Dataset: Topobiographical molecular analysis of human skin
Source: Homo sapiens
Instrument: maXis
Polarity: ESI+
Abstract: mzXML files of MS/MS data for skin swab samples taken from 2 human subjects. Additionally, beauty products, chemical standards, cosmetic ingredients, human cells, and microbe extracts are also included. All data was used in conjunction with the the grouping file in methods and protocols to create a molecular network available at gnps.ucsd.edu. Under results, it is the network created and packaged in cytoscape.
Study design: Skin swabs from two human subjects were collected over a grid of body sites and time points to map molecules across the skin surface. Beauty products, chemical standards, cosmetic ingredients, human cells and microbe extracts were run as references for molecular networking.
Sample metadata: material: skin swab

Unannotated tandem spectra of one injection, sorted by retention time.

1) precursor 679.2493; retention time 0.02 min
424.678   29 / 393.906   30 /
392.967   37 / 383.978   34 /
376.446   30 / 367.143   30 /
366.137   271 / 365.135   1000 /
339.108   45 / 338.105   238 /
337.103   419 / 336.219   29 /
335.177   38 / 223.087   29

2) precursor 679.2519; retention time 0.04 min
617.535   34 / 562.460   37 /
533.037   37 / 400.845   39 /
368.129   39 / 367.139   36 /
366.138   290 / 365.259   39 /
365.133   1000 / 363.316   36 /
339.409   34 / 339.108   34 /
338.106   164 / 337.102   500

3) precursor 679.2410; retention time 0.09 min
637.336   50 / 617.778   35 /
589.488   36 / 450.924   36 /
371.946   35 / 367.138   107 /
366.140   337 / 365.135   1000 /
351.138   35 / 338.109   126 /
337.155   43 / 337.104   578 /
233.079   35 / 163.074   36

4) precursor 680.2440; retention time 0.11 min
549.172   35 / 539.492   39 /
514.569   42 / 475.842   30 /
368.142   44 / 366.138   314 /
365.134   1000 / 364.921   30 /
352.981   38 / 338.104   162 /
337.102   576 / 335.199   36 /
294.985   36 / 274.846   33

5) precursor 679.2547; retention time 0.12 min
672.582   25 / 623.841   22 /
544.959   22 / 536.177   20 /
471.127   27 / 387.058   24 /
367.141   46 / 366.213   27 /
366.137   254 / 365.135   1000 /
339.113   30 / 338.105   170 /
337.103   665 / 271.167   24

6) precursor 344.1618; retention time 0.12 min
325.188   22 / 302.096   24 /
265.177   23 / 240.967   22 /
232.009   22 / 209.151   22 /
179.107   29 / 165.079   19 /
164.079   138 / 163.075   1000 /
106.036   51 / 105.033   521

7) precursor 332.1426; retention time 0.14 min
316.111   35 / 315.121   89 /
294.176   30 / 276.953   32 /
263.077   35 / 197.051   27 /
193.088   27 / 166.997   29 /
150.060   163 / 149.059   1000 /
142.975   36 / 140.973   29 /
106.037   35 / 105.032   177

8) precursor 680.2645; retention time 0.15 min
543.980   31 / 495.421   41 /
366.135   369 / 365.133   1000 /
339.118   34 / 338.108   260 /
337.105   449 / 300.942   29 /
272.013   34 / 244.091   29 /
243.101   56 / 230.087   40 /
165.035   34 / 150.057   29

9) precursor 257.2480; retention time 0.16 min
257.247   1000 / 239.130   94 /
237.133   64 / 237.057   62 /
199.169   55 / 195.911   60 /
192.997   94 / 164.078   101 /
163.073   133 / 143.110   60 /
121.098   55 / 117.092   85 /
105.036   57 / 89.062   67

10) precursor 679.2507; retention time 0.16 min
490.517   44 / 460.806   34 /
395.067   41 / 386.265   33 /
375.945   33 / 366.136   343 /
365.135   1000 / 339.110   72 /
338.104   191 / 337.103   499 /
330.918   33 / 320.246   31 /
316.935   34 / 305.106   39

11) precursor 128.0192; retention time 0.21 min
128.019   1000 / 119.075   53 /
118.060   72 / 112.007   216 /
111.977   55 / 111.009   163 /
110.972   111 / 110.008   864 /
109.026   64 / 84.959   55

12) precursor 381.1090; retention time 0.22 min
381.110   1000 / 379.107   59 /
336.026   39 / 335.890   42 /
333.102   34 / 312.994   35 /
277.151   40 / 276.145   105 /
250.088   35 / 212.035   65 /
203.046   52 / 193.089   52 /
176.127   97 / 150.011   34

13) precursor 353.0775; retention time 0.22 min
353.078   1000 / 351.152   87 /
351.114   76 / 307.994   109 /
307.016   98 / 290.038   79 /
272.067   84 / 267.169   84 /
265.116   74 / 249.094   144 /
234.959   76 / 219.080   128 /
209.006   106 / 112.005   74

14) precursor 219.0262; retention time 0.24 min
219.026   1000 / 207.023   74 /
203.051   57 / 200.006   65 /
192.032   68 / 178.000   63 /
150.008   57 / 142.042   60 /
132.080   79 / 125.986   65 /
115.083   57 / 111.043   55 /
104.105   112 / 98.920   63

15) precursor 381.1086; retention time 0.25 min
381.105   1000 / 379.091   99 /
332.214   75 / 292.117   102 /
276.141   73 / 267.166   86 /
261.013   81 / 235.056   118 /
211.090   105 / 203.052   831 /
199.078   75 / 198.082   108 /
181.960   110 / 179.999   73

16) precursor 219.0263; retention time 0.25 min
219.025   1000 / 217.134   110 /
217.084   44 / 211.009   38 /
203.053   56 / 177.023   41 /
172.058   39 / 150.976   68 /
146.922   38 / 144.061   36 /
134.963   38 / 129.057   39 /
128.037   39 / 96.916   36

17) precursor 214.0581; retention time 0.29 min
214.058   1000 / 212.138   159 /
197.026   78 / 193.003   159 /
192.021   84 / 174.991   81 /
174.025   81 / 172.975   78 /
171.063   112 / 158.076   78 /
139.049   95 / 125.041   88 /
110.071   78 / 107.057   81

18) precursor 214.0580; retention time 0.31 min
214.056   1000 / 212.137   85 /
212.095   85 / 192.997   204 /
185.999   92 / 173.029   88 /
172.974   88 / 169.136   85 /
152.031   134 / 140.973   85 /
133.080   88 / 125.987   106 /
120.058   106 / 110.068   120

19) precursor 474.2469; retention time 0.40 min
464.256   60 / 387.070   65 /
343.152   103 / 337.090   56 /
302.019   85 / 233.125   56 /
165.075   54 / 164.077   91 /
163.967   54 / 163.075   194 /
133.103   161 / 132.101   1000 /
130.048   56 / 129.115   67

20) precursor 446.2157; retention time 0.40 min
402.830   83 / 317.071   86 /
312.157   76 / 299.093   76 /
267.087   76 / 265.086   95 /
197.087   89 / 178.079   89 /
149.055   124 / 147.045   79 /
133.106   146 / 132.141   76 /
132.101   1000 / 129.106   83

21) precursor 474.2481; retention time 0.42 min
372.990   81 / 343.151   121 /
338.107   76 / 337.102   98 /
302.011   70 / 277.148   73 /
166.086   73 / 164.075   141 /
163.075   466 / 149.091   73 /
148.061   76 / 133.103   121 /
132.100   1000 / 111.975   81

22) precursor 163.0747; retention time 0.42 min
163.074   523 / 161.034   47 /
149.058   93 / 147.044   162 /
132.045   35 / 127.074   68 /
123.040   89 / 120.080   1000 /
119.048   54 / 116.019   36 /
105.033   184 / 103.054   162 /
98.057   39 / 75.994   40

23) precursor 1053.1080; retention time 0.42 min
927.628   87 / 923.009   751 /
922.011   1000 / 789.986   111 /
529.902   79 / 515.494   91 /
417.193   87 / 347.082   95 /
331.052   79 / 325.117   95 /
319.937   83 / 316.797   107 /
156.098   99 / 132.100   99

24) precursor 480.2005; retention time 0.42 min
478.035   116 / 337.103   199 /
202.047   104 / 193.019   100 /
167.082   133 / 166.085   1000 /
147.045   116 / 139.049   552 /
137.062   116 / 123.045   112 /
121.039   436 / 120.080   261 /
112.090   141 / 103.053   195

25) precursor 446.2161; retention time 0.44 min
331.037   59 / 318.087   67 /
315.047   67 / 295.197   67 /
229.162   59 / 223.081   56 /
159.078   67 / 155.002   72 /
152.063   62 / 150.064   64 /
149.060   149 / 141.997   59 /
133.105   118 / 132.102   1000

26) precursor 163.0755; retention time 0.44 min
163.075   362 / 153.084   37 /
149.061   54 / 148.077   45 /
147.043   56 / 132.022   38 /
131.052   55 / 127.075   56 /
127.029   38 / 123.043   98 /
120.080   1000 / 105.033   222 /
103.053   212 / 93.071   34

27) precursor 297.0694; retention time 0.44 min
297.070   885 / 279.065   253 /
275.251   184 / 258.249   126 /
257.246   395 / 250.034   107 /
239.234   226 / 191.077   142 /
166.085   1000 / 139.051   257 /
137.074   123 / 121.079   184 /
121.038   222 / 120.079   832

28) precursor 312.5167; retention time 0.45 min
251.823   86 / 223.081   90 /
219.041   90 / 194.065   93 /
182.082   213 / 166.085   126 /
149.059   1000 / 146.082   93 /
136.075   123 / 132.100   103 /
123.041   83 / 113.066   83 /
105.033   319 / 103.053   100

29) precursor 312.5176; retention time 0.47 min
307.176   71 / 297.846   69 /
292.127   69 / 271.180   93 /
252.165   69 / 224.104   63 /
182.082   85 / 166.081   79 /
155.140   66 / 150.061   130 /
149.059   1000 / 139.047   69 /
129.101   69 / 105.034   146

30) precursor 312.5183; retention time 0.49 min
310.174   46 / 290.132   40 /
251.836   36 / 185.095   43 /
182.076   106 / 167.005   36 /
166.085   107 / 149.058   1000 /
139.048   61 / 130.048   34 /
122.082   60 / 115.042   41 /
110.071   57 / 105.033   146

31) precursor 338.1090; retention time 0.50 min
338.107   1000 / 250.122   153 /
226.153   153 / 212.053   197 /
211.098   197 / 207.057   161 /
166.084   292 / 159.088   190 /
127.090   182 / 123.078   168 /
120.084   307 / 114.091   358 /
110.073   161 / 105.069   190

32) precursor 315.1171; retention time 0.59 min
313.166   43 / 285.040   46 /
280.202   43 / 243.048   41 /
230.060   41 / 225.869   44 /
197.062   44 / 177.090   60 /
156.080   41 / 150.062   174 /
149.059   1000 / 138.092   44 /
121.042   46 / 105.035   212

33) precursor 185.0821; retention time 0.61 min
183.062   320 / 175.096   216 /
165.083   176 / 159.968   456 /
146.060   616 / 144.049   184 /
143.073   192 / 141.969   296 /
137.075   176 / 125.057   264 /
123.117   200 / 118.064   1000 /
117.070   320 / 115.055   248

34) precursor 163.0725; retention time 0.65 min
163.075   199 / 149.059   96 /
145.087   49 / 141.025   20 /
140.016   20 / 131.048   31 /
128.990   22 / 124.080   24 /
120.080   1000 / 118.062   19 /
107.046   29 / 105.033   141 /
103.054   171 / 98.105   19

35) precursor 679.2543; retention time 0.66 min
588.557   58 / 518.721   54 /
498.088   58 / 367.136   54 /
366.139   250 / 365.135   1000 /
357.970   65 / 339.106   61 /
338.107   89 / 337.105   612 /
235.978   63 / 205.093   61 /
163.074   58 / 140.059   51

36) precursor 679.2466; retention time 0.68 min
612.098   52 / 572.524   50 /
369.118   60 / 367.145   48 /
366.139   199 / 365.136   1000 /
338.108   137 / 337.103   620 /
337.000   56 / 243.091   50 /
219.114   52 / 166.086   48 /
163.077   70 / 110.073   50

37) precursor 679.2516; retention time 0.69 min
675.250   64 / 624.720   70 /
515.101   64 / 508.987   84 /
473.083   67 / 391.133   64 /
366.136   185 / 365.135   1000 /
338.108   106 / 337.103   431 /
314.008   95 / 281.118   81 /
243.119   70 / 115.046   64

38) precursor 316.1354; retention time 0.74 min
299.155   45 / 283.192   45 /
280.019   59 / 263.128   55 /
245.070   55 / 219.132   45 /
185.163   45 / 185.119   53 /
163.077   49 / 157.093   63 /
150.064   122 / 149.059   1000 /
135.044   49 / 105.033   292

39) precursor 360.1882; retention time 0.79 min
298.136   16 / 291.862   17 /
226.128   17 / 220.057   16 /
216.128   16 / 209.096   18 /
205.092   18 / 184.104   16 /
164.077   111 / 163.075   1000 /
153.050   16 / 150.161   16 /
106.035   19 / 105.032   350

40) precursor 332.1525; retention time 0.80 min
251.073   26 / 205.096   27 /
197.123   40 / 197.084   26 /
179.043   28 / 159.088   26 /
151.065   48 / 150.062   251 /
149.059   1000 / 122.094   27 /
110.073   30 / 106.058   28 /
106.039   59 / 105.033   314

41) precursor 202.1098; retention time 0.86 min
188.070   1000 / 177.986   57 /
170.059   76 / 168.057   55 /
159.089   87 / 146.059   247 /
144.079   99 / 143.074   62 /
142.064   84 / 141.086   65 /
130.065   82 / 118.064   158 /
117.057   91 / 115.053   154

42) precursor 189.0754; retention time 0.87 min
189.073   147 / 171.059   94 /
170.057   144 / 169.082   123 /
146.060   1000 / 144.080   304 /
143.072   134 / 142.065   92 /
128.987   115 / 127.054   152 /
118.065   488 / 117.057   352 /
116.058   87 / 115.052   199

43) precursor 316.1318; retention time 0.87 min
314.163   49 / 270.055   51 /
205.119   79 / 201.121   49 /
199.141   47 / 197.129   59 /
188.123   51 / 177.094   47 /
157.084   67 / 150.061   126 /
149.059   1000 / 129.099   55 /
123.041   49 / 105.033   329

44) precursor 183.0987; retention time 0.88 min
183.098   1000 / 181.070   423 /
165.089   90 / 156.058   81 /
144.104   75 / 139.049   75 /
138.064   129 / 136.078   78 /
125.059   132 / 109.068   156 /
107.086   78 / 105.067   78 /
98.935   81 / 97.079   105

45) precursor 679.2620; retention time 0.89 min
574.643   60 / 555.152   62 /
532.253   71 / 491.508   60 /
383.141   68 / 383.017   57 /
366.135   160 / 365.134   1000 /
338.108   152 / 337.102   386 /
315.987   71 / 296.051   68 /
243.039   68 / 189.090   57

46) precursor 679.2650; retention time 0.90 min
592.127   34 / 572.948   38 /
517.586   31 / 416.187   30 /
367.144   48 / 366.138   280 /
365.135   1000 / 357.166   30 /
339.109   66 / 338.104   112 /
337.105   466 / 205.100   34 /
164.079   32 / 131.069   28

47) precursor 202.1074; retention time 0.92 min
188.070   1000 / 170.054   49 /
167.071   44 / 159.091   43 /
146.059   339 / 144.079   136 /
143.073   84 / 142.068   40 /
132.080   61 / 130.065   44 /
118.064   130 / 117.056   101 /
115.053   101 / 91.054   65

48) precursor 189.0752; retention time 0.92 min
189.073   122 / 170.056   107 /
167.984   66 / 147.064   147 /
146.059   1000 / 145.133   69 /
144.079   203 / 142.065   180 /
141.056   109 / 126.048   117 /
118.065   315 / 117.057   190 /
115.055   244 / 91.053   63

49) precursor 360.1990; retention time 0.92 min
300.064   21 / 277.026   21 /
240.994   21 / 225.120   20 /
205.099   23 / 199.096   21 /
188.074   23 / 165.080   20 /
164.077   143 / 163.075   1000 /
157.078   19 / 143.110   22 /
106.037   51 / 105.033   323

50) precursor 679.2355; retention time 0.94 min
676.326   51 / 536.154   34 /
513.496   44 / 490.512   31 /
403.173   32 / 367.139   64 /
366.139   229 / 365.134   1000 /
338.107   139 / 337.102   422 /
334.923   32 / 227.078   34 /
214.076   38 / 184.074   32

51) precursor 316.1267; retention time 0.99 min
301.070   56 / 297.123   56 /
295.094   61 / 280.182   56 /
186.084   54 / 177.090   54 /
157.108   68 / 157.082   90 /
151.063   105 / 150.061   207 /
149.060   1000 / 141.089   54 /
106.039   76 / 105.033   302

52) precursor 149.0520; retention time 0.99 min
143.102   75 / 132.977   95 /
132.001   110 / 128.981   105 /
128.016   115 / 118.045   170 /
110.011   110 / 105.033   1000 /
96.958   95

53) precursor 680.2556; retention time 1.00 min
480.054   72 / 463.999   72 /
406.165   67 / 381.990   67 /
367.144   163 / 366.139   476 /
365.135   1000 / 345.192   64 /
338.111   214 / 337.101   938 /
219.020   64 / 218.085   70 /
146.058   78 / 140.040   61

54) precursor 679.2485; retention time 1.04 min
624.531   33 / 598.534   40 /
572.681   36 / 475.148   36 /
366.137   173 / 365.134   1000 /
361.178   32 / 339.106   55 /
338.105   140 / 337.103   421 /
262.149   35 / 206.105   30 /
187.086   30 / 149.057   30

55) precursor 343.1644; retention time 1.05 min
341.166   56 / 302.026   54 /
265.089   67 / 205.096   52 /
183.098   470 / 171.115   47 /
165.080   45 / 164.077   216 /
163.074   1000 / 163.021   52 /
162.891   52 / 123.039   47 /
107.084   54 / 105.032   636

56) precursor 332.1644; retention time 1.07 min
330.112   28 / 321.165   26 /
316.124   41 / 315.121   175 /
245.067   23 / 203.066   22 /
200.107   26 / 194.040   25 /
151.062   26 / 150.061   177 /
149.059   1000 / 110.071   26 /
105.032   130 / 93.044   23

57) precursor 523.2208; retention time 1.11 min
519.700   97 / 498.519   101 /
367.184   101 / 366.138   337 /
365.135   1000 / 338.109   159 /
337.104   395 / 245.112   147 /
209.136   136 / 206.096   132 /
205.099   174 / 189.076   155 /
188.070   244 / 136.071   97

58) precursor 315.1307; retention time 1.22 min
313.164   56 / 273.069   85 /
228.176   48 / 209.053   46 /
171.112   48 / 157.084   97 /
150.061   199 / 149.059   1000 /
141.084   46 / 137.059   46 /
107.045   46 / 106.037   50 /
105.032   418 / 101.063   46

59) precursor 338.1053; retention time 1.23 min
338.106   1000 / 336.183   137 /
321.200   109 / 239.237   180 /
224.110   131 / 223.105   126 /
221.075   126 / 205.089   169 /
188.067   213 / 183.102   126 /
181.083   213 / 147.071   202 /
146.060   109 / 130.086   109

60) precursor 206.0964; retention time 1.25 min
189.072   138 / 188.069   1000 /
159.091   51 / 147.063   29 /
146.059   355 / 144.078   66 /
143.070   101 / 142.064   28 /
132.079   78 / 130.064   35 /
118.064   100 / 117.057   68 /
115.053   108 / 103.052   34

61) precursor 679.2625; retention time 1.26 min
571.525   70 / 524.515   78 /
475.148   59 / 449.215   62 /
449.139   62 / 441.312   65 /
367.146   132 / 366.137   349 /
365.134   1000 / 339.138   68 /
338.102   200 / 337.103   589 /
333.124   89 / 274.079   59

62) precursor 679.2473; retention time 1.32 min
522.087   50 / 367.135   48 /
366.138   255 / 365.134   1000 /
338.107   50 / 337.100   427 /
317.034   48 / 309.133   57 /
309.060   48 / 243.113   57 /
213.021   50 / 153.067   52 /
153.006   52 / 105.034   48

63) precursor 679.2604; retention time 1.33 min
592.920   66 / 587.641   58 /
545.242   58 / 536.610   74 /
516.582   63 / 368.145   63 /
366.138   439 / 365.135   1000 /
339.110   66 / 338.109   129 /
337.104   618 / 291.091   69 /
185.117   55 / 181.081   60

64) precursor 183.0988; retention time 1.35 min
183.098   1000 / 181.081   345 /
167.106   134 / 167.038   72 /
165.090   70 / 155.078   88 /
141.960   155 / 135.083   70 /
125.058   102 / 123.054   72 /
118.980   78 / 110.978   64 /
110.104   75 / 97.967   110

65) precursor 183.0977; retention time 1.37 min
183.099   1000 / 181.080   121 /
174.056   43 / 165.088   123 /
159.966   61 / 154.048   46 /
141.956   65 / 139.983   41 /
123.094   46 / 123.045   88 /
121.099   71 / 118.045   41 /
113.963   60 / 97.970   45

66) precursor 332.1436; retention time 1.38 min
324.236   35 / 295.182   32 /
256.122   31 / 217.068   28 /
158.977   35 / 155.059   32 /
151.079   29 / 150.062   142 /
149.059   1000 / 141.093   29 /
130.067   26 / 127.988   32 /
112.078   31 / 105.033   188

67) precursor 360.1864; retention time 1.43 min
283.125   25 / 279.231   26 /
267.038   26 / 259.218   25 /
247.030   26 / 212.041   34 /
207.174   28 / 199.068   25 /
164.079   145 / 163.074   1000 /
144.066   33 / 123.083   30 /
119.082   31 / 105.033   376

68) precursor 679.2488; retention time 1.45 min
676.765   53 / 654.794   51 /
514.113   63 / 451.232   51 /
437.062   51 / 366.139   255 /
365.199   51 / 365.136   1000 /
338.111   179 / 337.103   450 /
192.059   56 / 163.070   102 /
116.980   49 / 105.091   49

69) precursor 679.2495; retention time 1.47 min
496.160   55 / 443.118   44 /
432.052   44 / 418.180   44 /
367.137   57 / 366.136   256 /
365.135   1000 / 339.104   68 /
338.107   107 / 337.104   593 /
318.931   46 / 256.078   46 /
184.976   53 / 105.034   59

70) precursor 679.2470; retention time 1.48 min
621.098   75 / 592.586   61 /
477.652   72 / 366.141   389 /
365.134   1000 / 338.104   135 /
337.104   655 / 288.121   66 /
274.998   66 / 269.066   69 /
243.067   61 / 236.057   75 /
228.059   61 / 221.073   69

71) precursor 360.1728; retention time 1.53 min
329.166   27 / 291.044   30 /
250.088   26 / 231.195   24 /
221.114   28 / 205.062   26 /
199.107   26 / 199.065   31 /
165.015   25 / 164.079   225 /
163.074   1000 / 155.058   24 /
136.046   25 / 105.032   234

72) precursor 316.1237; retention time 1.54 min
270.108   59 / 240.954   56 /
226.943   56 / 226.064   59 /
181.041   61 / 177.088   97 /
170.050   59 / 155.026   66 /
150.064   296 / 149.059   1000 /
106.035   117 / 105.033   309 /
98.032   61 / 96.087   64

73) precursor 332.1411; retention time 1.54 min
299.124   48 / 274.995   40 /
261.075   35 / 251.022   33 /
246.064   35 / 245.079   38 /
211.064   36 / 150.064   132 /
149.059   1000 / 145.082   33 /
144.082   44 / 121.987   38 /
106.035   44 / 105.033   231

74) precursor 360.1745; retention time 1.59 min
345.092   27 / 306.163   27 /
260.000   29 / 259.116   25 /
233.070   22 / 231.162   24 /
179.075   24 / 164.077   138 /
163.074   1000 / 162.808   22 /
133.078   27 / 118.066   24 /
106.036   72 / 105.033   310

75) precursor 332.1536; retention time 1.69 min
308.840   30 / 298.118   28 /
228.176   27 / 223.111   30 /
208.992   30 / 152.068   31 /
150.062   144 / 149.059   1000 /
144.102   31 / 137.063   30 /
129.103   28 / 110.106   35 /
106.039   30 / 105.033   254

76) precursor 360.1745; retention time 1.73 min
316.104   30 / 272.055   27 /
257.065   27 / 249.189   35 /
227.168   28 / 223.072   28 /
188.069   30 / 181.049   29 /
164.077   207 / 163.074   1000 /
151.071   29 / 115.059   29 /
106.034   51 / 105.033   367

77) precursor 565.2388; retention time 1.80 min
563.234   64 / 443.022   64 /
397.124   56 / 366.139   165 /
365.135   1000 / 338.114   56 /
337.099   221 / 272.967   64 /
260.924   56 / 251.079   62 /
240.097   59 / 235.059   64 /
223.099   59 / 223.058   56

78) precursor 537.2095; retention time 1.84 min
485.195   82 / 437.166   79 /
370.981   73 / 367.196   85 /
366.134   73 / 338.107   233 /
337.153   85 / 337.102   1000 /
308.163   82 / 291.086   114 /
249.076   76 / 238.013   73 /
225.106   123 / 168.068   88

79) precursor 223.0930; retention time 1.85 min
223.093   1000 / 208.094   61 /
207.097   98 / 182.040   61 /
171.125   66 / 159.968   74 /
157.013   69 / 141.960   96 /
140.080   69 / 137.968   74 /
129.101   69 / 105.067   61 /
105.030   69 / 97.064   61

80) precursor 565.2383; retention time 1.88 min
512.614   77 / 512.515   77 /
423.131   83 / 419.120   69 /
372.165   71 / 367.141   126 /
366.137   269 / 365.133   1000 /
337.101   154 / 334.156   71 /
309.099   74 / 293.063   69 /
249.158   71 / 227.048   69

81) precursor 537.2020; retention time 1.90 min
535.257   64 / 532.748   67 /
380.170   64 / 370.120   67 /
366.179   62 / 365.136   74 /
339.107   109 / 338.106   271 /
337.101   1000 / 278.060   71 /
225.108   197 / 223.091   78 /
139.042   81 / 119.086   62

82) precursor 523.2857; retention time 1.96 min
523.285   1000 / 474.871   68 /
422.219   78 / 412.040   68 /
408.219   73 / 365.134   163 /
337.101   134 / 308.159   66 /
281.061   66 / 251.136   73 /
226.155   139 / 203.057   66 /
176.023   68 / 129.104   102

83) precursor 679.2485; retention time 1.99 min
641.050   38 / 628.089   41 /
499.874   38 / 417.258   41 /
386.175   41 / 367.138   61 /
366.138   243 / 366.088   38 /
365.134   1000 / 338.113   108 /
337.104   527 / 316.083   40 /
287.157   40 / 269.076   41

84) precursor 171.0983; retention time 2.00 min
171.099   1000 / 169.048   285 /
155.105   68 / 143.056   59 /
141.054   377 / 126.064   43 /
126.031   158 / 119.084   56 /
111.078   42 / 111.008   72 /
110.976   35 / 110.066   51 /
109.099   50 / 109.027   94

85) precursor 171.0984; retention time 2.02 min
171.099   1000 / 169.049   181 /
155.103   45 / 153.091   43 /
151.035   39 / 150.016   29 /
144.044   29 / 142.055   35 /
141.053   219 / 126.030   46 /
125.058   53 / 111.008   45 /
105.067   28 / 95.047   31

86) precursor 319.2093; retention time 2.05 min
308.704   58 / 284.126   58 /
252.050   65 / 237.134   58 /
220.116   77 / 213.085   56 /
205.097   56 / 176.105   65 /
173.129   67 / 173.105   111 /
172.101   114 / 171.099   1000 /
159.113   146 / 120.080   81

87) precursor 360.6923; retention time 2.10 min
358.200   73 / 356.691   92 /
356.439   90 / 356.190   124 /
345.137   90 / 344.156   95 /
343.151   211 / 343.098   123 /
197.077   77 / 181.049   143 /
164.076   114 / 163.074   1000 /
123.046   75 / 105.033   591

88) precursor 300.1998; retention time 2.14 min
285.278   70 / 285.173   81 /
285.106   76 / 283.182   56 /
283.101   68 / 273.110   93 /
258.254   74 / 257.246   240 /
239.091   58 / 226.057   56 /
196.050   56 / 177.088   58 /
150.118   66 / 137.059   1000

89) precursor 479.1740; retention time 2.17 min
317.120   188 / 311.112   217 /
299.110   339 / 281.102   696 /
263.088   224 / 252.095   176 /
251.092   284 / 227.090   648 /
209.081   1000 / 197.080   460 /
194.057   367 / 185.080   770 /
178.061   246 / 166.060   204

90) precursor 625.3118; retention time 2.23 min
625.311   1000 / 607.301   77 /
525.297   83 / 441.181   74 /
425.201   83 / 411.233   70 /
397.200   79 / 364.165   81 /
326.163   86 / 324.106   93 /
309.132   86 / 283.149   70 /
281.139   115 / 197.089   90

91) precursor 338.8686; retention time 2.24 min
338.871   149 / 337.104   1000 /
323.213   47 / 316.695   41 /
274.076   48 / 226.118   59 /
192.090   44 / 190.098   41 /
186.122   83 / 169.051   41 /
144.121   41 / 143.117   62 /
130.107   39 / 129.103   83
